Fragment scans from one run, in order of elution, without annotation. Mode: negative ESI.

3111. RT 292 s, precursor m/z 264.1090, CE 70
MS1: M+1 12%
59.0140:6 79.9572:12 95.9523:3 96.9602:100 125.1193:3 201.0499:4 201.0716:39 202.0788:92 203.0865:88

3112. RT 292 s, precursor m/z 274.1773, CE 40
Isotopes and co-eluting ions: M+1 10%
99.9262:3 145.0984:54 186.1620:3 201.0716:38 202.0289:2 202.0788:100 203.0869:75 230.1510:23 274.1776:11

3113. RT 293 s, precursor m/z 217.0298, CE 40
59.0139:100 132.9824:2 174.9927:33 201.0717:20 202.0788:62 203.0869:51

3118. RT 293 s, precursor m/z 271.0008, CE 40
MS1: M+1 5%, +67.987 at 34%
95.9796:3 164.9754:3 166.9904:8 201.0717:47 202.0541:3 202.0788:100 203.0871:86 224.9944:5 227.0123:4 271.0016:14

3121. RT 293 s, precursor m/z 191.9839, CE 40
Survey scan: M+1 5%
59.0139:100 132.9710:12 176.9601:9 187.8889:4

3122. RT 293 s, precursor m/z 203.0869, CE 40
59.0139:100 61.0185:2 159.0333:6 161.0128:3 201.0262:2 201.0714:34 203.0866:63

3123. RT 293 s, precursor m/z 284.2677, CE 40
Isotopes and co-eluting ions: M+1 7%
59.0137:4 100.0974:3 116.9283:4 201.0718:35 202.0290:4 202.0788:100 203.0867:82 237.2342:2 284.2680:29

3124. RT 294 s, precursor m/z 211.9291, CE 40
59.0139:11 108.9261:5 152.9163:7 167.9279:16 169.9093:7 185.9406:6 201.0713:40 202.0788:100 203.0867:86 211.9256:4

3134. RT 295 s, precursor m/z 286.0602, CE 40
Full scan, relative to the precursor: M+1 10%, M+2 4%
79.9574:15 80.9651:12 136.0074:4 166.0179:51 201.0718:42 202.0788:100 202.1031:4 203.0870:82 286.0619:5

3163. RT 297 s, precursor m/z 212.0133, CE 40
84.9389:12 99.9497:32 125.9294:13 167.9284:18 169.9088:11 185.9400:15 194.0032:9 201.0717:46 202.0788:100 203.0868:84

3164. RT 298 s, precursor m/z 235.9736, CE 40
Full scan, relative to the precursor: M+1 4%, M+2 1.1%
59.0139:100 60.0172:8 80.9655:3 116.9285:12 133.9679:5 177.9581:4 194.9819:3 201.0713:7 202.0788:19 203.0869:17

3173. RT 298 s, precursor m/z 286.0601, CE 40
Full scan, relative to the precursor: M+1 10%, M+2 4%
79.9572:6 80.9654:5 81.9422:3 166.0178:19 167.0208:15 201.0712:37 202.0788:100 202.1028:4 203.0867:83 256.2233:3

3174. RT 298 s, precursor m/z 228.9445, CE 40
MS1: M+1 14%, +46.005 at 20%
100.9339:10 116.9288:21 123.8699:4 125.8925:4 201.0719:43 202.0788:100 203.0873:89 228.9459:5

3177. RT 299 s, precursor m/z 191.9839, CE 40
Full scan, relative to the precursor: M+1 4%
55.4727:4 59.0139:100 68.1216:4 86.8503:4 103.3693:5 103.4824:4 132.9710:16 176.9609:12

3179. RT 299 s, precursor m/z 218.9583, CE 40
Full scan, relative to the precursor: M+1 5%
59.0140:13 115.9554:11 159.9449:17 174.9498:4 174.9686:7 201.0714:47 202.0788:100 202.1031:4 203.0868:91

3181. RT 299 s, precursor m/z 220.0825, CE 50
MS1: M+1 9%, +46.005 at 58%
64.9571:3 80.9654:5 200.9880:3 201.0710:37 202.0564:3 202.0788:100 203.0869:74 220.0829:5

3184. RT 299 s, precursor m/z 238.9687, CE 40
59.0139:81 61.0184:4 91.9755:4 179.9552:4 196.9809:4 201.0716:48 202.0788:100 203.0867:82 207.0419:5 223.0286:8

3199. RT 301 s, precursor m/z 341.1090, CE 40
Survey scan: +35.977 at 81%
59.0140:8 72.8947:4 165.0522:4 190.1144:4 201.0715:41 202.0788:100 202.1029:6 203.0869:81 301.1774:4 313.2159:6

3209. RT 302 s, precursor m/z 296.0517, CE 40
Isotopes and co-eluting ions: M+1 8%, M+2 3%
78.9591:88 140.0120:54 152.9961:13 162.9652:14 201.0716:21 202.0788:56 203.0871:43 214.0219:4 214.0488:100 222.0029:8

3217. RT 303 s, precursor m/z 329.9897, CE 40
78.9591:44 110.9854:8 154.0278:8 164.8891:21 196.9158:8 201.0715:46 202.0788:100 203.0868:91 239.9584:19 269.9681:27

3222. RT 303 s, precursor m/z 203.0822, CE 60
59.0138:61 201.0197:5 201.0714:100 201.0931:6

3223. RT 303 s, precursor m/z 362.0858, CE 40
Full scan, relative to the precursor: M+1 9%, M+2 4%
78.9591:100 96.9699:7 152.9956:10 171.0065:56 201.0716:34 202.0537:3 202.0788:81 203.0871:68 214.0494:3 362.0862:61

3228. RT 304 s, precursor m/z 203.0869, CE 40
59.0139:38 98.1305:2 102.0562:2 201.0716:46 203.0869:100

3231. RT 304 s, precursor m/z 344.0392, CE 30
78.9590:13 113.9501:3 128.0352:4 171.0065:15 201.0499:4 201.0712:41 202.0788:100 202.1033:3 203.0868:91 233.0078:14

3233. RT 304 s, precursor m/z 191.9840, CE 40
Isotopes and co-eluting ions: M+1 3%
59.0139:100 108.0184:5 112.0116:6 132.9708:14 176.9609:6

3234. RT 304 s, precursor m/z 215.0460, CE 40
78.9591:100 140.0121:36 141.0160:24 152.9960:8 153.9995:9 201.0714:4 202.0788:10 203.0871:8

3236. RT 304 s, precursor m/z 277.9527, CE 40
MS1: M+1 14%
66.0677:3 78.9592:7 164.9057:7 179.8930:6 201.0713:50 202.0539:3 202.0788:100 203.0868:96 220.9327:3 277.9552:5

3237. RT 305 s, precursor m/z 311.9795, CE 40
78.9591:33 139.9660:5 152.9962:5 162.9106:6 171.0064:11 178.9433:11 201.0715:42 202.0788:100 203.0868:93 212.0334:6

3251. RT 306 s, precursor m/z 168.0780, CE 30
78.9590:61 149.9740:40 168.0785:100

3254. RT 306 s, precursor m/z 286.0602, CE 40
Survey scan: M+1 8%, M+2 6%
79.9574:17 80.9653:15 98.0458:3 136.0070:3 164.0177:3 166.0183:72 201.0715:34 202.0788:100 203.0872:75 286.0591:14

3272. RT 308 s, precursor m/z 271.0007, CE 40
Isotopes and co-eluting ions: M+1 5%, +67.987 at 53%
106.0417:6 108.0567:6 164.9748:6 166.9905:13 181.0070:5 201.0716:40 202.0788:100 203.0871:74 227.0117:8 271.0017:17

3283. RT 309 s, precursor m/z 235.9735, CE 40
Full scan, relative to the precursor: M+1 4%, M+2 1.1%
59.0139:100 60.0172:8 89.9784:2 116.9286:16 133.9682:6 177.9581:5 201.0715:7 202.0788:17 203.0867:16

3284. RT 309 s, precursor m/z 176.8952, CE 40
51.7417:24 69.9681:23 76.9700:28 176.8961:100

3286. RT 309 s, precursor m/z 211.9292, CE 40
59.0139:16 108.9267:6 152.9161:16 167.9269:19 169.9095:9 185.9401:17 187.9198:10 201.0715:41 202.0788:100 203.0868:84

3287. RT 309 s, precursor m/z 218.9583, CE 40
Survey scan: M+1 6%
59.0140:7 100.9340:3 115.9554:10 144.0391:3 159.9454:10 162.9166:4 174.9687:6 201.0714:45 202.0788:100 203.0869:82

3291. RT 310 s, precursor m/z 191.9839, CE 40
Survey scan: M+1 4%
50.4185:3 59.0139:100 94.5233:3 132.9708:14 169.2702:3 176.9609:11

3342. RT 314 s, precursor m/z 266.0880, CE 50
92.8845:3 96.9601:14 134.0472:6 201.0713:44 202.0537:3 202.0788:100 203.0533:3 203.0871:85

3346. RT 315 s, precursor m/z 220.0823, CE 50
94.8575:2 201.0713:43 202.0788:100 203.0868:79 205.0595:3

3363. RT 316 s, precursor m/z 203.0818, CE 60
59.0139:74 96.0637:9 201.0713:100

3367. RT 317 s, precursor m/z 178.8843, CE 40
59.0139:3 75.0088:9 78.9591:100 87.0088:5 161.0456:4 178.8844:8

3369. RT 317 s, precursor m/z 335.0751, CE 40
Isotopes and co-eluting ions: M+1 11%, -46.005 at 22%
78.9591:100 96.9695:10 152.9959:15 171.0065:50 201.0713:17 202.0788:46 203.0873:38 243.0275:8 335.0745:56

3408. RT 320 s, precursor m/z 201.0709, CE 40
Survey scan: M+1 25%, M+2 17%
59.0139:100 157.8193:4 201.0722:40

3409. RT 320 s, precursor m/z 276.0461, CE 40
78.9591:47 80.9635:17 110.9854:34 111.9890:6 112.9896:19 201.0712:17 202.0788:36 203.0871:29 244.0197:13 276.0464:100

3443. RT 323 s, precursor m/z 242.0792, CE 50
69.0808:3 78.9590:8 79.9574:4 168.0439:3 201.0712:42 201.8869:3 202.0788:100 202.1031:4 203.0868:73

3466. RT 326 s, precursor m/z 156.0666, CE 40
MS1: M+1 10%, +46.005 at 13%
72.1009:16 74.3660:12 90.2104:16 138.7004:13 156.0665:100

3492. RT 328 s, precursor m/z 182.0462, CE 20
82.0298:12 82.9351:10 110.0611:31 114.0559:14 138.0561:21 182.0442:100

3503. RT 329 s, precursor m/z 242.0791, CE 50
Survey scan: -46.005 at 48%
78.9591:9 168.0438:3 201.0713:38 202.0788:100 202.1031:4 203.0518:4 203.0869:82

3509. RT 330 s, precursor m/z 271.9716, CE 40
98.9396:13 114.9341:52 143.0468:7 167.9295:14 185.9397:6 201.0712:51 202.0788:100 203.0869:92 211.9190:6 229.9304:13

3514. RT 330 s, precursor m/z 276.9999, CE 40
59.0139:4 128.9268:5 171.9821:8 172.9899:9 201.0713:39 202.0788:100 203.0869:80 215.0001:13 258.9905:12 277.0008:13

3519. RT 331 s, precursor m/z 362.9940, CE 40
116.9089:6 118.9253:4 201.0715:57 202.0788:100 203.0871:92 233.9518:53 234.8713:4 362.9933:15

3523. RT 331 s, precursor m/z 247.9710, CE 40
71.0142:11 116.9491:15 141.9447:8 144.9553:18 160.9397:8 201.0716:40 202.0788:100 203.0870:79 203.9829:9 247.9709:13

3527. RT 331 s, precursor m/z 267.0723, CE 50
98.9562:3 201.0715:36 202.0537:3 202.0788:100 203.0869:80 264.9810:3

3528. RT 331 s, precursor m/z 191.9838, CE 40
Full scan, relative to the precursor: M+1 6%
59.0139:100 88.9813:5 112.0124:14 132.9705:13 146.1145:4 176.9610:11

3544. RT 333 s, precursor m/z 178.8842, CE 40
78.9591:100 87.0088:5 161.0453:2 178.8845:8

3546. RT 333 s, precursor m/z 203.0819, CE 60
59.0138:39 201.0715:100

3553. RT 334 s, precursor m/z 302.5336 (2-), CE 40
78.9591:100 96.9697:19 111.0202:52 152.9961:12 158.9255:19 171.0066:43 201.0717:37 202.0788:75 203.0869:65 282.0375:15

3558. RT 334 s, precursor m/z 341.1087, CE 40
78.9591:37 96.9697:100 168.9910:23 171.0066:9 201.0714:9 202.0788:21 203.0867:17

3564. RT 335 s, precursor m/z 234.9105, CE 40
59.0139:100 78.9590:3 87.9829:3 131.9727:7 164.9055:2 175.9626:5 201.0711:6 202.0788:15 203.0869:13

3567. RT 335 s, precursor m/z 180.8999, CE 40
78.9591:76 80.9651:6 162.8891:3 180.9004:100

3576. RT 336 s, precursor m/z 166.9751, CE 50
58.9425:23 68.9960:48 75.9602:28 78.9594:43 80.9655:66 95.9899:23 138.9529:38 148.9743:100

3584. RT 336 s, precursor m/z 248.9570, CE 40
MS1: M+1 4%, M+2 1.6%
71.0140:18 78.9592:100 144.9589:5 158.9259:26 176.9365:14 188.9483:4 201.0716:39 202.0788:96 203.0873:84 212.9641:4

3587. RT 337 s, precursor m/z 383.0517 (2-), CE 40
78.9592:100 96.9697:10 134.0475:41 158.9255:11 201.0720:10 202.0788:19 203.0868:18 315.0244:5 339.0780:5 686.1392:7

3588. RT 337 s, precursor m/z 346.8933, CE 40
78.9591:100 92.0255:3 96.9697:41 135.0314:23 138.9806:2 150.9805:4 201.0712:5 202.0788:11 203.0870:9 211.0016:6

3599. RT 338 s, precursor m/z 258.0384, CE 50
78.9593:20 171.0074:9 201.0717:51 202.0788:100 203.0871:84

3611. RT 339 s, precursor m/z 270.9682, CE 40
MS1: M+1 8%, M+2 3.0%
78.9591:100 156.9375:5 166.9912:3 180.9001:4 196.8952:56 201.0714:27 202.0788:63 203.0870:53 252.9580:7 270.9680:5

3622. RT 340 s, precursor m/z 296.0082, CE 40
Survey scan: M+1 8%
71.0140:6 79.9571:6 124.0075:12 136.0074:6 149.9868:13 170.9938:8 201.0713:42 202.0788:100 203.0868:93 296.0103:13

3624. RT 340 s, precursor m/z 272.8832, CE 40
78.9591:42 96.9697:65 110.9851:5 112.1160:3 116.9289:35 198.8946:4 201.0717:38 202.0788:100 203.0871:76 272.8835:11

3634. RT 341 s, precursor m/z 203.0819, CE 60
58.9841:7 59.0138:47 82.0293:7 181.2228:7 201.0717:100

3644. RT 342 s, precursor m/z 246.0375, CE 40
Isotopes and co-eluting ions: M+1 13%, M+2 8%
78.9591:100 80.9637:3 96.9695:4 201.0715:12 202.0788:25 203.0872:23 246.0375:24

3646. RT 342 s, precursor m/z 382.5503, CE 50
78.9591:42 96.9692:4 118.9187:3 134.0475:12 140.9282:3 201.0717:44 202.0788:100 202.1027:4 203.0867:88 364.9518:9

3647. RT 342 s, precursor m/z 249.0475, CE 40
78.9590:100 96.9696:5 123.0454:3 201.0712:17 202.0788:33 203.0865:29 249.0478:22

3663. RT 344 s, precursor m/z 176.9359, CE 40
78.9591:100 158.9256:21 176.9362:18

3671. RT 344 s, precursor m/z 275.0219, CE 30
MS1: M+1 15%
78.9594:7 115.0037:59 159.0108:65 201.0714:44 202.0788:100 203.0870:88 256.8934:4 275.0217:85

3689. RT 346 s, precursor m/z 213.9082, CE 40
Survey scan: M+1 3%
78.9591:100 169.9186:23 201.0713:28 202.0788:52 203.0869:40 213.9086:16

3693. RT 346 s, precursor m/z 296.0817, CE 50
78.9591:6 79.9576:13 80.9652:7 124.0074:18 134.0473:17 149.9867:18 201.0713:43 202.0788:100 203.0867:81 207.9931:5

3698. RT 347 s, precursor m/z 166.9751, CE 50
52.6867:30 53.5315:27 53.5346:37 53.9585:27 78.9594:100 79.5505:27 102.3989:27 113.8300:26 129.4517:31 148.9735:65

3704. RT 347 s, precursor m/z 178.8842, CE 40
78.9591:100 87.0089:3 178.8846:6

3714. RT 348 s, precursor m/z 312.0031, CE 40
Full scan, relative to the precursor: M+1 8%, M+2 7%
78.9595:8 79.9578:7 124.0078:38 152.0028:26 201.0710:46 202.0788:100 203.0872:79 212.0229:8 223.9873:12 312.0062:8

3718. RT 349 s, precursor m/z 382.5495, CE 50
78.9592:9 116.9650:3 134.0469:3 201.0713:38 202.0788:100 203.0870:82 215.0101:3 231.8875:3

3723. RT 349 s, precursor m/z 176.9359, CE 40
78.9591:100 158.9255:19 176.9361:19

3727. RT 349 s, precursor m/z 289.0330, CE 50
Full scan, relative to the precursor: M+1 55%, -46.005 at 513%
59.0140:7 78.9590:20 96.9699:35 174.0492:3 201.0715:58 202.0542:5 202.0788:100 203.0874:79 254.9550:3

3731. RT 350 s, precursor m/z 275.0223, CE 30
78.9592:7 115.0037:5 195.0511:5 196.8949:10 201.0713:44 202.0788:100 203.0871:91 256.8636:9 257.1146:7 275.0215:11

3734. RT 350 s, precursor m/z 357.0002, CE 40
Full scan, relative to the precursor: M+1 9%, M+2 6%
78.9591:34 96.9697:59 168.9921:4 176.8901:4 194.9003:21 201.0719:52 202.0788:100 203.0871:90 259.0227:31 305.9016:4

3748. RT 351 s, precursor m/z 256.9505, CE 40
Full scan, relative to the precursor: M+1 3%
78.9590:100 201.0712:24 202.0788:52 202.1032:2 203.0867:45

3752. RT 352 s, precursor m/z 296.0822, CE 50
78.9594:10 79.9576:7 121.9925:4 124.0077:8 134.0473:23 149.9865:6 201.0715:52 202.0788:100 203.0869:93 207.9934:5

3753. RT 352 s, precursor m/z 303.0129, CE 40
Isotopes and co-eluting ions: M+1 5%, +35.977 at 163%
78.9591:100 140.0120:63 201.0711:24 202.0788:54 203.0870:51 241.9600:5

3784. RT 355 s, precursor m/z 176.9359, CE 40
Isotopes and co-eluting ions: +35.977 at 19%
78.9591:100 158.9256:17 176.9361:18

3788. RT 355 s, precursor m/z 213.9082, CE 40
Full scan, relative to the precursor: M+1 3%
78.9591:100 169.9187:26 201.0715:45 202.0539:3 202.0788:99 203.0871:83 213.9085:15

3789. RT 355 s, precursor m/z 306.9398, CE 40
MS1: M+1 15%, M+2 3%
100.9338:64 115.9210:4 116.9286:17 126.9494:3 144.9240:7 172.9554:3 201.0717:47 202.0540:3 202.0788:100 203.0872:88

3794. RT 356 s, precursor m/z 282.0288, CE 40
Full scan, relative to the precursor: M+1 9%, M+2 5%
124.0079:14 167.9811:2 201.0712:51 202.0788:100 203.0868:92

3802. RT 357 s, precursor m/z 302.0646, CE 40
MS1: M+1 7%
63.8939:3 78.9591:57 117.0247:3 138.1842:3 140.0120:47 147.8260:3 201.0713:48 202.0788:100 203.0872:93 302.0645:28

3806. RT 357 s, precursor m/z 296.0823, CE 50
78.9592:5 79.9577:4 124.0078:9 134.0472:22 149.9865:5 157.1665:3 201.0714:47 202.0788:100 203.0871:84 209.2342:3

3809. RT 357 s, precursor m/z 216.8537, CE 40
59.0139:85 78.9593:9 96.9701:13 116.9287:46 174.9927:29 199.8512:55 201.0714:48 202.0788:100 203.0873:87 216.8546:35

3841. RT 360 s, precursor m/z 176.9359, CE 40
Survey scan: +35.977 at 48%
59.0141:4 78.9591:100 105.0832:3 158.9252:19 176.9357:17

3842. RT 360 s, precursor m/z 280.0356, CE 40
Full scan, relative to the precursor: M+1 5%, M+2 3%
78.9591:39 96.9697:100 201.0713:34 202.0539:3 202.0788:65 203.0871:52

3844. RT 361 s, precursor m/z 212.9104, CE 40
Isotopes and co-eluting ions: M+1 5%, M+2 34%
78.9590:45 168.9207:18 180.1976:4 201.0714:56 202.0788:100 202.1033:5 203.0869:94 212.9105:4

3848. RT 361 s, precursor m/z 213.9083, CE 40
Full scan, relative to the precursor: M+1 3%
78.9590:89 140.0124:5 169.9180:19 201.0712:54 202.0788:100 202.1033:4 203.0867:89 213.9091:12

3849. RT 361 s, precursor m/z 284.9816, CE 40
70.0842:2 71.9131:3 78.9592:75 96.9699:9 159.9903:3 201.0715:46 202.0788:100 203.0874:87

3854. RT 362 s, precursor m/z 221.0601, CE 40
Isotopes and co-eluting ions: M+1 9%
58.0524:3 94.0919:3 120.0127:6 134.0283:16 201.0714:46 202.0788:100 203.0870:94 221.0608:6

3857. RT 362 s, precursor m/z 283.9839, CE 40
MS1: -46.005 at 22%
78.9591:46 83.8867:3 201.0717:48 202.0541:3 202.0788:100 203.0872:84

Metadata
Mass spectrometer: Thermo Orbitrap Exploris 120
Preparation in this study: Colon (25 mg) homogenised in cold 80% methanol, dried, reconstituted; HILIC ( Premier ZHILIC) on Orbitrap Exploris 120, negative ESI, m/z 70-1050, pooled QC runs.
Run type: pooled QC
This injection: chromatography: HILIC; Premier ZHILIC column (2.1 × 100 mm, 1.7 μm); material: Colon
Study: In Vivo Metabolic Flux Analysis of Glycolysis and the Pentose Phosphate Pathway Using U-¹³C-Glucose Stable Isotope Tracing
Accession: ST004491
